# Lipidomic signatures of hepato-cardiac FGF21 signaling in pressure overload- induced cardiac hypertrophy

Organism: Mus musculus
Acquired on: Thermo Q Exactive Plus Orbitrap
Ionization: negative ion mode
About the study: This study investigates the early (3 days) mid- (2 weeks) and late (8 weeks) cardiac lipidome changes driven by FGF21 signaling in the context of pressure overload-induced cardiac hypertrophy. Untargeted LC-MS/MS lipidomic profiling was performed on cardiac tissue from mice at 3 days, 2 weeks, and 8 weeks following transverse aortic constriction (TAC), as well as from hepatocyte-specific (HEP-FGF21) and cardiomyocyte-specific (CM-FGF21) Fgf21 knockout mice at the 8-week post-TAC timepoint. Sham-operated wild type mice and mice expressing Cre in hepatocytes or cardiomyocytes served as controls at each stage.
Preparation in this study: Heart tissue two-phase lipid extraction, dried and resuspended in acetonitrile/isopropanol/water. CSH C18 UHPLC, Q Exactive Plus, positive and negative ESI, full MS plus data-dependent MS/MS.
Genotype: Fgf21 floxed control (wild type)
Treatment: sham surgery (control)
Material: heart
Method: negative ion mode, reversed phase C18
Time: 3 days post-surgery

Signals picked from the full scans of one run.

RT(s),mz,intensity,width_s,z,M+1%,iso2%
552,871.582,6.9e4,4,-,-,-
552,339.200,6.8e4,14,-,-,-
553,363.029,8.7e4,7,-,-,-
553,824.454,7.5e4,8,-,-,-
553,303.007,6.6e4,15,-,-,-
553,607.042,6.5e4,6,-,-,-
553,349.013,1.1e5,16,-,-,-
553,527.035,1.0e5,9,-,-,-
553,399.010,8.6e4,43,-,-,-
553,411.010,8.0e4,15,-,-,-
553,757.050,7.5e4,4,-,-,-
553,425.026,7.4e4,5,-,-,-
554,968.570,1.6e5,12,1,55,-
554,152.995,1.1e5,16,-,-,-
554,639.029,8.6e4,24,-,-,-
554,171.006,7.9e4,39,-,-,-
554,539.035,7.6e4,36,-,-,-
554,595.023,7.3e4,17,-,-,-
554,377.025,6.5e4,5,-,-,-
554,441.037,6.5e4,4,-,-,-
554,383.016,1.1e5,4,-,-,-
554,218.988,1.1e5,9,-,-,-
554,844.565,9.9e4,11,-,-,-
554,501.036,9.5e4,44,-,-,-
554,862.597,8.6e4,18,-,-,-
554,485.025,8.5e4,15,-,-,-
554,683.035,7.6e4,17,-,-,-
554,525.037,7.5e4,4,-,-,-
554,625.050,7.3e4,37,-,-,-
554,549.038,6.9e4,3,-,-,-
555,643.041,9.0e4,40,-,-,-
555,609.039,8.6e4,28,-,-,-
556,796.576,1.2e5,8,-,-,-
556,579.028,9.1e4,36,-,-,-
556,637.033,7.3e4,7,-,-,-
556,202.996,6.8e4,7,-,-,-
556,495.029,1.0e5,11,-,-,-
556,545.026,9.7e4,9,-,-,-
556,513.020,8.8e4,8,-,-,-
556,653.044,7.9e4,8,-,-,-
556,641.045,7.4e4,9,-,-,-
557,1004.524,1.0e5,10,-,-,-
557,535.022,9.4e4,20,-,-,-
557,295.001,7.8e4,38,-,-,-
557,467.014,7.3e4,15,-,-,-
557,571.041,6.5e4,13,-,-,-
557,933.431,1.4e5,7,1,91,-
557,477.038,9.6e4,12,-,-,-
557,181.086,9.5e4,9,-,-,-
557,235.003,9.2e4,11,-,-,-
557,413.026,7.9e4,20,-,-,-
557,228.992,7.5e4,6,-,-,-
557,525.019,7.3e4,35,-,-,-
557,244.985,6.5e4,15,-,-,-
558,267.010,1.2e5,16,-,-,-
558,689.026,1.1e5,4,-,-,-
559,767.544,1.5e5,12,-,-,-
559,323.014,8.8e4,5,-,-,-
559,936.432,1.7e5,9,-,-,-
559,285.000,1.0e5,10,-,-,-
559,311.169,9.9e4,5,-,-,-
560,509.044,9.2e4,14,-,-,-
560,647.053,8.2e4,13,-,-,-
560,331.023,6.8e4,16,-,-,-
561,805.560,1.4e5,10,-,-,-
561,611.034,8.6e4,49,-,-,-
561,913.582,2.2e5,8,-,-,-
561,937.433,1.4e5,8,-,-,-
561,483.009,8.6e4,42,-,-,-
562,795.554,2.5e5,17,-,-,-
562,381.020,1.1e5,12,-,-,-
562,383.016,8.2e4,5,-,-,-
563,786.547,1.6e5,9,-,-,-
563,804.555,2.1e5,14,-,-,-
566,789.806,2.2e5,13,-,-,-
567,789.816,2.7e5,11,-,-,-
567,889.475,2.5e5,17,-,-,-
567,197.763,1.4e5,12,-,-,-
569,419.257,2.1e5,9,-,-,-
569,858.528,1.7e5,30,-,-,-
569,790.816,1.7e5,4,-,-,-
569,834.531,1.2e5,23,-,-,-
569,381.020,1.2e5,11,-,-,-
570,791.269,3.1e5,10,1,56,-
570,938.471,2.5e5,18,-,-,-
570,252.991,7.4e4,35,-,-,-
571,258.901,1.3e5,7,-,-,-
571,411.010,8.8e4,31,-,-,-
572,200.858,3.0e5,10,-,-,-
572,802.617,1.5e5,6,-,-,-
572,941.473,1.2e5,11,-,-,-
572,463.226,1.2e5,9,-,-,-
572,235.003,9.1e4,8,-,-,-
572,916.482,2.4e5,5,1,64,-
572,875.476,1.9e5,6,1,70,-
572,212.997,1.2e5,7,-,-,-
572,299.016,7.7e4,8,-,-,-
573,700.530,2.7e5,7,1,49,-
573,893.611,2.0e5,11,-,-,-
573,231.931,1.9e5,23,-,-,-
573,463.022,1.1e5,22,-,-,-
573,655.041,6.8e4,27,-,-,-
574,317.006,1.0e5,14,-,-,-
574,746.713,9.4e4,7,1,73,-
574,848.455,2.4e5,8,1,63,-
574,736.530,2.1e5,8,1,53,-
574,267.010,7.5e4,10,-,-,-
574,477.038,6.6e4,11,-,-,-
575,940.472,3.2e5,15,-,-,-
575,625.517,1.5e5,6,1,38,-
575,676.514,8.9e4,7,-,-,-
575,331.023,8.0e4,4,-,-,-
575,1029.538,7.8e4,6,-,-,-
575,539.035,7.8e4,27,-,-,-
575,695.505,7.7e4,9,-,-,-
575,477.018,6.5e4,28,-,-,-
576,819.576,1.4e5,8,-,-,-
576,906.624,9.1e4,10,-,-,-
576,245.004,8.3e4,8,-,-,-
576,505.012,8.1e4,29,-,-,-
576,389.006,7.6e4,31,-,-,-
576,531.010,7.2e4,10,-,-,-
576,199.002,7.1e4,16,-,-,-
577,212.910,1.4e5,7,-,-,-
577,513.019,7.2e4,17,-,-,-
577,665.044,6.7e4,32,-,-,-
577,615.046,7.9e4,58,-,-,-
577,365.005,6.7e4,15,-,-,-
578,152.996,1.0e5,9,-,-,-
578,289.012,7.3e4,10,-,-,-
578,236.995,6.7e4,34,-,-,-
579,230.988,8.1e4,8,-,-,-
579,461.044,8.1e4,21,-,-,-
579,772.596,7.7e4,8,1,63,-
579,567.028,6.8e4,60,-,-,-
579,589.032,6.7e4,32,-,-,-
579,535.022,6.7e4,61,-,-,-
579,286.996,6.4e4,29,-,-,-
579,339.009,1.1e5,28,-,-,-
579,455.015,9.6e4,32,-,-,-
579,565.049,8.7e4,29,-,-,-
579,897.459,8.3e4,8,-,-,-
579,347.014,7.1e4,25,-,-,-
579,345.018,6.6e4,21,-,-,-
580,762.546,3.0e5,10,1,44,-
580,726.547,1.3e5,7,-,-,-
580,449.024,8.4e4,29,-,-,-
580,491.034,7.0e4,19,-,-,-
580,179.011,6.6e4,9,-,-,-
580,565.012,6.4e4,33,-,-,-
581,792.578,1.5e5,9,-,-,-
581,806.583,1.1e5,17,-,-,-
581,479.034,1.0e5,33,-,-,-
581,160.891,9.6e4,20,-,-,-
581,467.014,6.7e4,31,-,-,-
581,277.011,6.7e4,31,-,-,-
581,431.033,6.6e4,14,-,-,-
582,838.597,2.1e5,11,1,54,-
582,212.997,1.1e5,12,-,-,-
582,206.988,9.1e4,37,-,-,-
582,633.037,7.8e4,31,-,-,-
582,847.583,7.5e4,14,-,-,-
582,635.054,6.6e4,49,-,-,-
582,563.034,6.4e4,65,-,-,-
582,413.006,7.7e4,56,-,-,-
582,182.986,6.5e4,27,-,-,-
583,383.016,1.2e5,28,-,-,-
583,429.037,8.6e4,34,-,-,-
583,343.003,7.2e4,15,-,-,-
583,793.581,7.1e4,12,-,-,-
583,980.524,2.3e5,17,1,34,-
583,898.581,1.5e5,18,1,54,-
583,186.998,1.4e5,28,-,-,-
583,159.893,1.1e5,19,-,-,-
583,453.019,8.2e4,66,-,-,-
583,190.887,8.1e4,17,-,-,-
583,358.996,7.7e4,35,-,-,-
583,202.939,7.4e4,32,-,-,-
583,298.996,7.0e4,33,-,-,-
583,683.035,6.8e4,31,-,-,-
583,248.999,6.8e4,28,-,-,-
583,161.893,6.7e4,14,-,-,-
583,575.053,6.6e4,58,-,-,-
583,495.009,6.6e4,13,-,-,-
583,228.992,6.5e4,21,-,-,-
584,944.570,1.9e5,16,1,75,-
585,770.573,2.6e5,14,1,60,-
585,433.012,9.6e4,31,-,-,-
585,206.972,9.1e4,21,-,-,-
585,255.006,6.8e4,29,-,-,-
585,201.940,6.6e4,32,-,-,-
585,778.541,2.6e5,11,-,-,-
585,173.925,1.7e5,11,-,-,-
585,162.892,1.5e5,24,-,-,-
585,357.000,1.2e5,26,-,-,-
585,465.018,1.2e5,30,-,-,-
585,156.894,1.0e5,6,-,-,-
585,214.993,9.3e4,61,-,-,-
585,369.036,9.1e4,27,-,-,-
585,162.998,8.8e4,29,-,-,-
585,276.992,8.2e4,31,-,-,-
585,178.977,7.5e4,23,-,-,-
585,315.008,7.0e4,28,-,-,-
586,978.524,2.2e5,15,-,-,-
586,820.565,1.3e5,15,1,53,28
586,547.022,9.5e4,31,-,-,-
586,519.027,8.7e4,28,-,-,-
586,445.012,8.6e4,60,-,-,-
586,533.042,8.2e4,37,-,-,-
586,307.002,7.7e4,26,-,-,-
586,401.043,6.7e4,28,-,-,-
586,216.992,6.6e4,60,-,-,-
586,271.001,6.5e4,30,-,-,-
587,241.010,1.6e5,29,-,-,-
587,200.997,1.2e5,34,-,-,-
587,212.997,9.2e4,14,-,-,-
587,451.039,8.7e4,59,-,-,-
587,509.024,7.5e4,30,-,-,-
587,513.036,7.3e4,60,-,-,-
587,171.006,7.2e4,65,-,-,-
587,249.016,7.0e4,27,-,-,-
587,198.941,6.7e4,64,-,-,-
587,779.544,1.3e5,11,-,-,-
587,746.514,1.1e5,22,-,-,-
587,501.036,9.6e4,30,-,-,-
587,192.988,9.5e4,35,-,-,-
587,333.019,9.4e4,64,-,-,-
587,321.018,8.2e4,28,-,-,-
587,301.012,8.0e4,32,-,-,-
587,451.003,7.6e4,57,-,-,-
587,385.011,7.4e4,22,-,-,-
587,427.021,7.4e4,28,-,-,-
587,295.001,7.1e4,60,-,-,-
587,224.995,7.0e4,57,-,-,-
587,569.024,6.6e4,27,-,-,-
587,407.015,6.5e4,13,-,-,-
588,226.994,1.3e5,26,-,-,-
588,204.989,7.5e4,60,-,-,-
588,373.011,1.5e5,26,-,-,-
588,341.004,1.4e5,30,-,-,-
588,273.017,1.4e5,26,-,-,-
588,152.996,1.1e5,12,-,-,-
588,180.988,1.0e5,37,-,-,-
588,235.000,9.9e4,32,-,-,-
588,245.004,9.7e4,21,-,-,-
588,353.025,9.7e4,29,-,-,-
588,255.026,8.6e4,24,-,-,-
588,421.012,8.1e4,31,-,-,-
588,537.018,7.8e4,27,-,-,-
588,164.996,7.0e4,31,-,-,-
588,657.057,7.0e4,58,-,-,-
588,224.998,6.8e4,28,-,-,-
588,183.006,6.7e4,31,-,-,-
588,639.029,6.7e4,16,-,-,-
588,336.994,6.5e4,28,-,-,-
589,341.858,1.8e5,13,-,-,-
589,355.020,1.6e5,26,-,-,-
589,417.017,9.4e4,33,-,-,-
589,786.545,8.9e4,10,1,69,-
589,391.003,8.7e4,27,-,-,-
589,176.997,8.6e4,28,-,-,-
589,643.041,8.4e4,36,-,-,-
589,800.561,8.0e4,4,-,-,-
589,389.025,6.6e4,6,-,-,-
589,261.016,6.6e4,8,-,-,-
589,335.014,6.6e4,29,-,-,-
590,794.572,1.3e5,12,1,55,-
590,188.997,1.3e5,59,-,-,-
590,340.860,1.1e5,14,-,-,-
590,187.977,1.1e5,17,-,-,-
590,487.021,8.9e4,34,-,-,-
590,483.045,7.9e4,32,-,-,-
590,511.040,7.7e4,67,-,-,-
590,274.996,7.4e4,27,-,-,-
590,219.004,6.5e4,58,-,-,-
590,718.531,3.0e5,15,1,23,-
590,259.001,1.6e5,28,-,-,-
590,323.014,1.3e5,32,-,-,-
590,865.453,1.0e5,13,-,-,-
590,229.009,1.0e5,62,-,-,-
590,202.993,1.0e5,31,-,-,-
590,365.025,9.8e4,28,-,-,-
590,497.025,9.2e4,64,-,-,-
590,180.972,8.3e4,13,-,-,-
590,331.003,7.9e4,31,-,-,-
590,223.019,7.0e4,31,-,-,-
590,207.004,6.8e4,22,-,-,-
590,303.008,6.7e4,63,-,-,-
591,337.030,1.1e5,27,-,-,-
591,419.033,1.1e5,29,-,-,-
591,401.006,1.1e5,34,-,-,-
591,205.009,8.2e4,63,-,-,-
591,194.988,7.9e4,29,-,-,-
592,342.856,1.9e5,10,-,-,-
592,291.007,1.4e5,30,-,-,-
592,257.005,1.0e5,31,-,-,-
592,469.030,1.0e5,35,-,-,-
592,238.995,7.9e4,28,-,-,-
592,397.031,7.6e4,31,-,-,-
593,154.991,8.7e4,59,-,-,-
594,222.999,1.0e5,31,-,-,-
594,305.023,9.9e4,31,-,-,-
594,353.005,7.8e4,32,-,-,-
594,851.565,7.7e4,35,-,-,-
594,435.028,6.9e4,31,-,-,-
594,405.017,1.1e5,62,-,-,-
594,152.996,1.0e5,7,-,-,-
594,300.992,9.6e4,26,-,-,-
594,493.050,6.6e4,29,-,-,-
595,220.984,9.7e4,44,-,-,-
596,608.527,2.6e5,8,1,36,-
596,195.007,7.3e4,31,-,-,-
596,253.010,6.5e4,15,-,-,-
597,319.003,9.4e4,34,-,-,-
597,305.003,7.6e4,15,-,-,-
597,499.021,6.7e4,29,-,-,-
597,818.593,7.5e4,18,-,-,-
598,485.025,7.3e4,35,-,-,-
598,905.441,6.7e4,5,-,-,-
599,283.001,1.1e5,31,-,-,-
599,264.991,7.6e4,10,-,-,-
599,230.988,7.2e4,9,-,-,-
599,449.007,6.5e4,65,-,-,-
600,445.032,8.7e4,23,-,-,-
600,555.029,7.8e4,18,-,-,-
600,541.031,7.0e4,60,-,-,-
601,607.041,7.3e4,30,-,-,-
601,597.019,7.2e4,61,-,-,-
601,609.039,7.1e4,68,-,-,-
601,491.034,7.0e4,32,-,-,-
602,220.887,1.3e5,4,-,-,-
602,561.037,1.0e5,56,-,-,-
602,235.003,7.5e4,14,-,-,-
602,693.039,6.9e4,29,-,-,-
602,663.048,6.4e4,36,-,-,-
602,627.029,1.0e5,26,-,-,-
602,527.035,8.0e4,18,-,-,-
602,513.019,7.9e4,41,-,-,-
602,603.048,7.4e4,39,-,-,-
602,543.028,6.9e4,23,-,-,-
602,475.022,6.8e4,39,-,-,-
603,834.529,2.7e5,22,-,-,-
603,515.015,8.2e4,61,-,-,-
604,431.016,1.1e5,15,-,-,-
604,577.032,8.8e4,67,-,-,-
604,267.010,8.3e4,19,-,-,-
604,765.849,7.8e4,10,-,-,-
604,503.016,7.3e4,64,-,-,-
604,635.037,6.9e4,4,-,-,-
604,331.023,6.8e4,28,-,-,-
604,541.051,6.5e4,26,-,-,-
604,910.431,9.3e4,14,-,-,-
604,433.049,8.2e4,58,-,-,-
604,625.033,8.0e4,13,-,-,-
604,651.049,7.7e4,17,-,-,-
604,591.048,7.5e4,35,-,-,-
604,525.037,6.5e4,9,-,-,-
604,605.026,6.5e4,30,-,-,-
605,349.014,1.3e5,24,-,-,-
605,912.432,1.1e5,15,1,70,42
605,367.021,7.4e4,30,-,-,-
605,659.036,6.5e4,45,-,-,-
605,914.472,3.0e5,21,-,-,-
605,767.239,9.1e4,10,1,50,-
605,911.432,8.6e4,13,-,-,-
605,361.013,7.5e4,19,-,-,-
605,467.034,7.4e4,64,-,-,-
605,537.039,6.7e4,13,-,-,-
605,525.056,6.5e4,53,-,-,-
606,584.527,3.1e5,10,1,40,-
606,421.012,7.7e4,33,-,-,-
606,299.016,7.0e4,20,-,-,-
606,521.025,7.0e4,9,-,-,-
606,473.026,6.7e4,13,-,-,-
607,784.551,1.6e5,11,1,45,-
607,835.531,1.5e5,21,-,-,-
607,909.432,8.3e4,14,-,-,-
607,623.054,7.1e4,14,-,-,-
607,715.042,7.1e4,41,-,-,-
607,591.028,7.0e4,37,-,-,-
607,599.035,6.7e4,66,-,-,-
607,575.035,6.7e4,39,-,-,-
607,499.004,6.6e4,11,-,-,-
607,633.038,6.6e4,26,-,-,-
607,395.035,6.6e4,16,-,-,-
608,810.567,1.5e5,11,1,60,-
608,339.009,1.0e5,5,-,-,-
608,495.029,8.4e4,47,-,-,-
608,202.856,7.6e4,15,-,-,-
608,771.555,7.3e4,9,-,-,-
608,619.042,7.1e4,27,-,-,-
608,569.024,6.7e4,36,-,-,-
608,417.001,6.7e4,23,-,-,-
608,505.012,6.6e4,5,-,-,-
609,539.035,7.8e4,31,-,-,-
609,549.038,6.6e4,60,-,-,-
609,617.026,6.4e4,10,-,-,-
610,483.009,8.9e4,59,-,-,-
610,259.901,1.1e5,11,-,-,-
610,264.991,8.8e4,24,-,-,-
